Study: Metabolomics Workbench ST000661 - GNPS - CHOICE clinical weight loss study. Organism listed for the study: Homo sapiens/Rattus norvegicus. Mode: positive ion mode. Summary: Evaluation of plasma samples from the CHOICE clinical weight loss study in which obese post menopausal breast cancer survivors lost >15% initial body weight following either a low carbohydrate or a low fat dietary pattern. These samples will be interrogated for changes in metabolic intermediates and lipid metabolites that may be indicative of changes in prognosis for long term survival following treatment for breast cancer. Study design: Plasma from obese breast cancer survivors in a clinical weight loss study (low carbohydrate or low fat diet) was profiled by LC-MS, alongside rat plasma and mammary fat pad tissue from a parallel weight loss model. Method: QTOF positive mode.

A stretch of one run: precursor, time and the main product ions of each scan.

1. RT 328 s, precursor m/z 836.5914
Strong, > 20 %: 778.5359	836.5971 | Medium, 5–20 %: 184.0736	818.5671 | Weak, ≤ 5 %: 184.0898

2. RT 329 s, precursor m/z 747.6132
Strong, > 20 %: 184.0736	689.5586 | Weak, ≤ 5 %: 729.5780	745.2277

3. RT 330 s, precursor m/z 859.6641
Strong, > 20 %: 859.6606 | Medium, 5–20 %: 184.0737	799.4980 | Weak, ≤ 5 %: 59.0644	125.0014	777.4947	777.5202	777.5450	799.5267	799.5474	829.5398	841.6393	856.9440

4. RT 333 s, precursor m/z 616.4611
Strong, > 20 %: 557.3983	616.4698 | Medium, 5–20 %: 104.1034	557.1829 | Weak, ≤ 5 %: 451.3028	594.4855

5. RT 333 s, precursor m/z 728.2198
Strong, > 20 %: 184.0733

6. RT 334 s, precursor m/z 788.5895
Strong, > 20 %: 730.5386	788.5931 | Medium, 5–20 %: 184.0728 | Weak, ≤ 5 %: 594.4868

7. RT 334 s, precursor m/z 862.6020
Strong, > 20 %: 804.5533 | Medium, 5–20 %: 184.0731	862.6131 | Weak, ≤ 5 %: 777.5237

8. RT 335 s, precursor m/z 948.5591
Strong, > 20 %: 754.5401	948.5695 | Medium, 5–20 %: 184.0722 | Weak, ≤ 5 %: 753.5295	767.5052	806.5291

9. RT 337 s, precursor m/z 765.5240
Strong, > 20 %: 184.0750	580.5297	604.3071	706.4070	706.4435	706.4801	762.5616 | Medium, 5–20 %: 582.4591

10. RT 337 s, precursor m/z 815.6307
Strong, > 20 %: 184.0727	757.5557 | Medium, 5–20 %: 219.1728	756.5551 | Weak, ≤ 5 %: 185.0766	195.0356	632.4778	756.4692

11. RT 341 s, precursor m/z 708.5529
Strong, > 20 %: 184.0720	708.5476 | Medium, 5–20 %: 184.0938 | Weak, ≤ 5 %: 567.4785

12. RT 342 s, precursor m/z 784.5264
Strong, > 20 %: 184.0730	219.1740 | Weak, ≤ 5 %: 185.0783	186.0775	728.4534	728.4924	780.5265	780.5557

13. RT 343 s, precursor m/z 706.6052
Strong, > 20 %: 184.0727	185.0768	186.0779 | Medium, 5–20 %: 688.5701 | Weak, ≤ 5 %: 124.9989	187.0806	704.3205	704.3466

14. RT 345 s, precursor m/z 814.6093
Strong, > 20 %: 756.5516 | Medium, 5–20 %: 184.0730	631.4639	755.4622

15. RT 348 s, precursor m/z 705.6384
Strong, > 20 %: 184.0738	185.0764 | Medium, 5–20 %: 186.0777	687.5682 | Weak, ≤ 5 %: 125.0004	703.3384

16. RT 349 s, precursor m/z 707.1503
Strong, > 20 %: 184.0730	185.0761	186.0789 | Medium, 5–20 %: 124.9994	705.5839 | Weak, ≤ 5 %: 187.0813

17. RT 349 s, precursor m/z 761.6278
Strong, > 20 %: 184.0730	703.5721 | Medium, 5–20 %: 761.6173

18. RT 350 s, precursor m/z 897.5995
Strong, > 20 %: 184.0728	703.5719 | Medium, 5–20 %: 897.6027

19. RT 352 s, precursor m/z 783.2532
Strong, > 20 %: 184.0736 | Medium, 5–20 %: 125.0006	185.0764 | Weak, ≤ 5 %: 86.0983	502.3332	780.0834	781.0939

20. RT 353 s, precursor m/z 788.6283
Strong, > 20 %: 184.0734	788.6248 | Medium, 5–20 %: 647.5019 | Weak, ≤ 5 %: 86.0990	125.0005	599.5084	770.6161	786.0916	786.1302

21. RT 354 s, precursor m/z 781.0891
Strong, > 20 %: 184.0732 | Medium, 5–20 %: 125.0021	587.0535 | Weak, ≤ 5 %: 185.0755	587.0236

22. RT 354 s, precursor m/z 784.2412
Strong, > 20 %: 184.0726 | Medium, 5–20 %: 125.0014	185.0759	782.5753 | Weak, ≤ 5 %: 186.0740	503.3241	781.0410	781.0618	781.0922	781.1435	782.1215	782.1610	782.5950

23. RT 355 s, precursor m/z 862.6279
Strong, > 20 %: 264.2684	520.5066	844.6093	862.6199 | Medium, 5–20 %: 502.4998	538.5177	804.5496 | Weak, ≤ 5 %: 184.0725	247.2430	252.2662	262.0509	282.2800	490.4991	504.5101	645.4706	645.4828	682.5621	700.5723	745.4748	769.4760	803.4874	803.5179	859.8108

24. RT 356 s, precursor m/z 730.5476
Strong, > 20 %: 184.0740	185.0766 | Medium, 5–20 %: 712.5839 | Weak, ≤ 5 %: 125.0007	728.2770

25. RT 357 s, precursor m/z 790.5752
Strong, > 20 %: 184.0732	369.3521	607.4700	731.4619	732.5545	751.5662 | Medium, 5–20 %: 404.4033	502.3394	585.4923	646.4937	648.5092	649.5057	649.5370	692.4982	732.6232 | Weak, ≤ 5 %: 146.9841	186.0770	404.3859	752.5753	776.0475

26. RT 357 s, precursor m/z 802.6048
Strong, > 20 %: 184.0731	743.4587	744.5530 | Medium, 5–20 %: 619.4690 | Weak, ≤ 5 %: 219.1764	220.1793	597.4812

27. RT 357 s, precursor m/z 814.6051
Strong, > 20 %: 756.5510 | Medium, 5–20 %: 184.0735 | Weak, ≤ 5 %: 755.4659	755.4913

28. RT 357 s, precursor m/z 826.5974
Strong, > 20 %: 184.0735	768.5546	826.5919 | Weak, ≤ 5 %: 124.9990	554.3593	643.4702	643.5312	768.5887	783.4370	794.5073	808.5721

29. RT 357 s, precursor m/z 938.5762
Strong, > 20 %: 744.5525	938.5859 | Medium, 5–20 %: 184.0733	749.5696 | Weak, ≤ 5 %: 748.5909

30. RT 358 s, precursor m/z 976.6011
Strong, > 20 %: 782.5667	976.5963 | Medium, 5–20 %: 184.0747

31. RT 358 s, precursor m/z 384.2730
Strong, > 20 %: 162.9463	375.2680	384.2726 | Medium, 5–20 %: 118.9207	184.0729	222.0213	262.2543 | Weak, ≤ 5 %: 86.1009	95.0877	104.1080	107.0876	135.9212	135.9269	136.9291	178.9468	180.9587	253.1625	264.2709	266.1617	322.2496	354.7342	369.2761

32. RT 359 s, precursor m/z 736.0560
Strong, > 20 %: 184.0739	736.0583 | Medium, 5–20 %: 502.4966	520.5186	528.5126	529.5150	552.5291	676.5266	706.5131 | Weak, ≤ 5 %: 86.1000	125.0010	162.9417	185.0773	186.0779	187.0848	308.2948	346.0133	476.3159	503.5025	521.5092	546.5192	547.5309	552.5570	682.4494	706.0033	709.4576	732.5518	732.5772

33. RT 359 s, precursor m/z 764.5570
Strong, > 20 %: 623.5003	764.5511 | Medium, 5–20 %: 184.0734 | Weak, ≤ 5 %: 337.2716	526.3345	579.5380	706.5378	762.1405

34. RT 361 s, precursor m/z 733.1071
Strong, > 20 %: 184.0734 | Medium, 5–20 %: 124.9999 | Weak, ≤ 5 %: 730.2469

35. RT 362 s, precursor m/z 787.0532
Strong, > 20 %: 787.0535 | Medium, 5–20 %: 184.0761	478.3242	528.4942	528.5305	550.3338	692.5116	708.4586 | Weak, ≤ 5 %: 185.0775	478.2591

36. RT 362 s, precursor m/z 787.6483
Strong, > 20 %: 184.0731	185.0724	728.4592	729.5823	787.6573 | Medium, 5–20 %: 478.3201	550.3224	659.4314	659.4640	678.4554	729.6118

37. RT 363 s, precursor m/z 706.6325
Strong, > 20 %: 184.0737 | Medium, 5–20 %: 185.0766 | Weak, ≤ 5 %: 125.0009

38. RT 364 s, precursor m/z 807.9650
Strong, > 20 %: 184.0740	185.0763 | Medium, 5–20 %: 125.0008	805.0081 | Weak, ≤ 5 %: 86.0990

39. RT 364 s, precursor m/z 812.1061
Strong, > 20 %: 184.0735	185.0753	807.5675 | Medium, 5–20 %: 124.9993	186.0774 | Weak, ≤ 5 %: 86.0968	166.0597	624.4991

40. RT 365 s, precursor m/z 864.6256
Strong, > 20 %: 806.5679 | Medium, 5–20 %: 184.0731	864.6239 | Weak, ≤ 5 %: 522.5231	540.5333

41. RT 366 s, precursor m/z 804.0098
Strong, > 20 %: 184.0733 | Medium, 5–20 %: 185.0748	782.5627	783.5693 | Weak, ≤ 5 %: 125.0031	186.0765	198.0838	783.6213	784.5673

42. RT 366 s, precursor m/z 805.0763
Strong, > 20 %: 184.0741	621.4820 | Medium, 5–20 %: 185.0751	780.5364 | Weak, ≤ 5 %: 125.0045	745.5004	783.5739	784.5613

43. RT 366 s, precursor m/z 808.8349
Strong, > 20 %: 184.0738	185.0763 | Medium, 5–20 %: 125.0004	186.0779	806.0123 | Weak, ≤ 5 %: 86.0987

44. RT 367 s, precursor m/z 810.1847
Strong, > 20 %: 184.0731	185.0764	808.5774 | Medium, 5–20 %: 125.0015	186.0774 | Weak, ≤ 5 %: 86.0992	187.0846	807.0110	807.5731

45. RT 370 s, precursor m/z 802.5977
Strong, > 20 %: 184.0747	782.5659	802.5878 | Medium, 5–20 %: 125.0007	166.0644	184.8560	496.3372	526.3285 | Weak, ≤ 5 %: 86.0986	184.9716	185.0735	419.2489	478.3271	527.3394	599.5057

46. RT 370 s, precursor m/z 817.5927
Strong, > 20 %: 759.5721	817.5997 | Medium, 5–20 %: 184.0740	185.0777	758.5726 | Weak, ≤ 5 %: 758.5506

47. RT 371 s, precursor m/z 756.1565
Strong, > 20 %: 184.0740 | Weak, ≤ 5 %: 124.9997

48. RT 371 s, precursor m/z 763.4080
Strong, > 20 %: 184.0719	185.0731	186.0774	187.0784 | Medium, 5–20 %: 86.0970	125.0026

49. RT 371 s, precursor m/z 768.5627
Strong, > 20 %: 184.0722	760.5981	768.5710 | Medium, 5–20 %: 185.0771	758.5615	759.5642	759.6011	760.5617 | Weak, ≤ 5 %: 186.0753

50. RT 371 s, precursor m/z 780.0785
Strong, > 20 %: 184.0714	184.0842	758.5643	759.5737	760.5761 | Medium, 5–20 %: 185.0799	721.4673

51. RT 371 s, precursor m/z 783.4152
Strong, > 20 %: 184.0736 | Medium, 5–20 %: 185.0761	781.0823 | Weak, ≤ 5 %: 125.0003
